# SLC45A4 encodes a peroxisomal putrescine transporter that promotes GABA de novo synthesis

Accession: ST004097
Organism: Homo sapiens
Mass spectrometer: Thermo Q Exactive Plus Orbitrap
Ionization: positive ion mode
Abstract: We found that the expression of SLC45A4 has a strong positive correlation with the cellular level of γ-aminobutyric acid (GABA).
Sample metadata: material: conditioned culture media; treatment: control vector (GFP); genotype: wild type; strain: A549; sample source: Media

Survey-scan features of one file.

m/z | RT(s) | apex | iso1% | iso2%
361.222 | 116 | 2.2e6 | 19 | 3
242.079 | 116 | 5.4e5 | 12 | -
208.170 | 116 | 4.5e5 | 14 | 49
225.052 | 116 | 4.0e5 | - | -
385.090 | 116 | 2.1e5 | 18 | -
193.144 | 117 | 6.3e5 | 10 | 7
343.154 | 117 | 4.8e5 | 22 | -
244.094 | 117 | 4.4e5 | - | -
114.092 | 117 | 7.8e5 | - | -
251.185 | 117 | 4.2e5 | 13 | -
117.103 | 117 | 3.3e5 | - | -
204.052 | 118 | 2.7e5 | - | -
219.134 | 118 | 2.7e5 | - | -
193.002 | 118 | 1.9e5 | - | -
310.201 | 118 | 6.0e5 | 29 | -
203.068 | 118 | 4.7e5 | 8 | -
263.160 | 118 | 3.3e5 | - | -
307.186 | 119 | 2.3e5 | - | -
152.107 | 119 | 2.0e5 | - | -
156.138 | 119 | 1.8e5 | - | -
230.248 | 119 | 2.1e5 | - | -
169.134 | 120 | 2.2e6 | 10 | -
130.159 | 120 | 8.6e5 | 8 | -
123.056 | 120 | 6.8e5 | 7 | -
298.097 | 120 | 6.7e5 | 12 | -
496.340 | 120 | 3.9e5 | 25 | -
244.264 | 120 | 3.0e5 | - | -
205.147 | 120 | 2.9e5 | - | -
202.084 | 120 | 2.8e5 | - | -
524.371 | 120 | 2.4e5 | 31 | -
291.116 | 120 | 2.2e5 | - | -
309.127 | 120 | 8.5e6 | 17 | 4
554.906 | 120 | 1.6e6 | - | -
300.202 | 120 | 1.3e6 | 12 | -
239.149 | 120 | 1.3e6 | 9 | -
256.175 | 120 | 1.2e6 | 10 | -
344.228 | 120 | 1.1e6 | 14 | -
571.932 | 120 | 9.7e5 | - | -
388.254 | 120 | 8.0e5 | 16 | -
331.109 | 120 | 7.1e5 | 17 | -
432.280 | 120 | 6.6e5 | 20 | -
212.149 | 120 | 5.5e5 | 7 | -
476.307 | 120 | 5.5e5 | 23 | -
217.105 | 120 | 4.9e5 | 8 | -
367.180 | 120 | 4.9e5 | 20 | -
520.333 | 120 | 4.8e5 | 26 | -
564.359 | 120 | 4.1e5 | 23 | -
608.385 | 120 | 3.3e5 | 24 | -
560.328 | 120 | 2.6e5 | 23 | -
648.380 | 120 | 2.6e5 | 32 | -
604.354 | 120 | 2.5e5 | 30 | -
516.302 | 120 | 2.5e5 | 26 | -
283.175 | 120 | 2.5e5 | - | -
196.126 | 120 | 2.4e5 | - | -
335.106 | 120 | 1.9e5 | - | -
351.213 | 120 | 1.8e5 | - | -
107.967 | 121 | 2.3e5 | - | -
554.906 | 122 | 1.2e6 | 19 | -
571.932 | 122 | 7.7e5 | - | -
124.087 | 122 | 3.8e5 | - | -
537.878 | 122 | 3.8e5 | - | -
578.906 | 122 | 3.0e5 | - | -
552.910 | 122 | 2.2e5 | - | -
202.180 | 123 | 6.8e5 | 12 | -
146.165 | 124 | 1.4e6 | - | -
173.078 | 124 | 5.1e5 | - | -
140.002 | 124 | 3.9e5 | - | -
152.203 | 126 | 2.6e5 | - | -
241.050 | 134 | 1.9e5 | - | -
606.370 | 134 | 2.0e5 | 27 | -
152.071 | 139 | 2.5e5 | - | -
170.081 | 139 | 4.6e6 | 8 | -
200.023 | 142 | 2.5e5 | - | -
150.055 | 152 | 2.0e5 | - | -
168.066 | 152 | 6.4e5 | 9 | -
136.062 | 153 | 1.2e6 | 6 | -
174.055 | 157 | 2.4e5 | 13 | -
137.046 | 167 | 3.2e5 | - | -
114.067 | 170 | 4.2e5 | - | -
554.906 | 184 | 4.1e5 | 18 | -
571.932 | 184 | 2.9e5 | - | -
129.077 | 187 | 2.3e5 | - | -
138.030 | 189 | 2.3e5 | - | -
713.067 | 192 | 8.5e5 | - | -
717.061 | 195 | 3.8e5 | - | -
715.064 | 197 | 6.6e5 | - | -
709.072 | 197 | 3.6e5 | - | -
711.069 | 198 | 7.1e5 | 16 | -
571.932 | 201 | 2.1e5 | - | -
186.062 | 203 | 6.6e5 | 6 | -
231.063 | 204 | 6.0e5 | 10 | -
112.051 | 204 | 1.2e6 | 4 | -
204.052 | 204 | 4.0e5 | - | -
89.035 | 205 | 8.8e5 | - | -
554.905 | 205 | 2.5e5 | - | -
203.068 | 207 | 2.1e5 | - | -
554.905 | 207 | 7.8e5 | - | -
571.932 | 207 | 6.0e5 | - | -
129.077 | 207 | 2.4e5 | - | -
137.046 | 207 | 2.2e5 | - | -
159.092 | 209 | 3.5e5 | - | -
188.071 | 209 | 3.1e5 | - | -
80.948 | 209 | 2.2e5 | - | -
205.097 | 210 | 8.4e5 | - | -
173.078 | 216 | 4.8e5 | 8 | -
120.081 | 222 | 1.3e6 | - | -
166.086 | 223 | 5.6e6 | 10 | -
199.001 | 236 | 1.5e6 | - | -
104.993 | 236 | 3.8e5 | - | -
88.051 | 239 | 6.2e6 | 2 | -
132.102 | 241 | 1.6e7 | - | -
176.139 | 241 | 2.6e5 | - | -
86.097 | 241 | 2.5e6 | - | -
419.275 | 241 | 6.0e5 | 23 | -
133.105 | 242 | 1.1e6 | 3 | -
104.107 | 255 | 4.7e7 | 0 | -
383.204 | 255 | 3.2e6 | 20 | -
105.111 | 255 | 2.6e6 | 2 | -
365.136 | 255 | 5.7e5 | 22 | -
261.110 | 255 | 4.4e5 | 16 | -
75.056 | 259 | 7.5e5 | - | -
299.110 | 259 | 3.6e5 | - | -
102.067 | 261 | 2.3e5 | - | -
114.103 | 263 | 2.0e5 | - | -
101.071 | 264 | 2.0e5 | - | -
257.100 | 265 | 2.5e5 | - | -
152.203 | 266 | 4.1e5 | - | -
146.165 | 267 | 2.2e6 | 8 | -
314.181 | 267 | 2.3e5 | - | -
492.317 | 268 | 2.7e5 | 29 | -
132.102 | 270 | 2.1e7 | 7 | -
86.097 | 270 | 5.1e6 | 6 | -
154.072 | 270 | 6.9e5 | - | -
202.084 | 270 | 2.1e5 | - | -
270.155 | 272 | 3.9e5 | - | -
335.106 | 274 | 8.7e6 | 18 | 6
357.088 | 274 | 3.4e5 | - | -
150.058 | 284 | 3.2e6 | 6 | -
133.032 | 284 | 4.4e5 | - | -
209.102 | 284 | 2.7e5 | - | -
231.084 | 284 | 4.1e5 | 10 | -
353.117 | 285 | 2.1e6 | 16 | 4
375.099 | 285 | 4.5e5 | 18 | -
144.102 | 288 | 3.5e5 | - | -
133.983 | 291 | 2.4e5 | - | -
118.087 | 294 | 1.1e7 | 5 | -
176.139 | 294 | 6.7e5 | 10 | -
254.005 | 296 | 1.9e5 | - | -
104.107 | 296 | 8.5e6 | - | -
105.111 | 297 | 4.5e5 | - | -
137.071 | 306 | 5.4e6 | 8 | -
187.058 | 310 | 2.7e5 | - | -
215.125 | 312 | 2.4e5 | - | -
182.978 | 313 | 2.1e5 | - | -
101.071 | 313 | 1.9e5 | - | -
138.055 | 315 | 2.1e5 | - | -
136.076 | 315 | 2.4e5 | - | -
182.081 | 316 | 2.6e6 | - | -
181.994 | 316 | 6.1e5 | - | -
432.281 | 318 | 2.0e5 | 19 | -
388.254 | 318 | 2.9e5 | 18 | -
165.055 | 318 | 2.5e5 | - | -
183.085 | 318 | 2.5e5 | - | -
344.228 | 318 | 4.3e5 | 16 | -
137.071 | 319 | 5.0e6 | 7 | -
217.105 | 321 | 4.6e5 | 9 | -
173.079 | 324 | 5.3e5 | - | -
107.967 | 325 | 1.8e5 | - | -
182.032 | 325 | 1.9e5 | - | -
165.051 | 326 | 1.0e6 | 12 | -
200.997 | 326 | 6.8e5 | - | -
104.993 | 326 | 5.0e5 | - | -
140.002 | 327 | 6.1e5 | - | -
181.028 | 327 | 2.7e6 | - | -
199.001 | 327 | 1.7e6 | 7 | -
241.050 | 327 | 3.5e5 | - | -
222.005 | 327 | 3.0e5 | - | -
200.023 | 327 | 5.1e5 | - | -
222.055 | 327 | 2.7e5 | - | -
118.087 | 329 | 9.9e6 | 6 | -
72.082 | 329 | 3.6e5 | - | -
133.983 | 331 | 3.0e5 | - | -
126.022 | 332 | 4.0e5 | - | -
204.123 | 333 | 2.5e5 | 13 | -
157.134 | 334 | 3.2e6 | - | -
122.081 | 335 | 3.1e6 | 4 | -
106.087 | 336 | 4.4e5 | - | -
158.137 | 337 | 3.0e5 | - | -
164.113 | 339 | 1.7e6 | - | -
208.044 | 339 | 3.2e5 | - | -
114.103 | 339 | 2.8e5 | - | -
419.275 | 339 | 4.2e5 | - | -
176.139 | 341 | 7.4e5 | 8 | -
116.071 | 342 | 1.3e7 | 6 | -
122.072 | 343 | 3.6e5 | - | -
205.962 | 343 | 2.0e5 | - | -
265.112 | 344 | 3.0e6 | 12 | -
277.105 | 345 | 3.9e5 | 12 | -
78.956 | 345 | 2.5e5 | - | -
381.110 | 345 | 2.2e5 | - | -
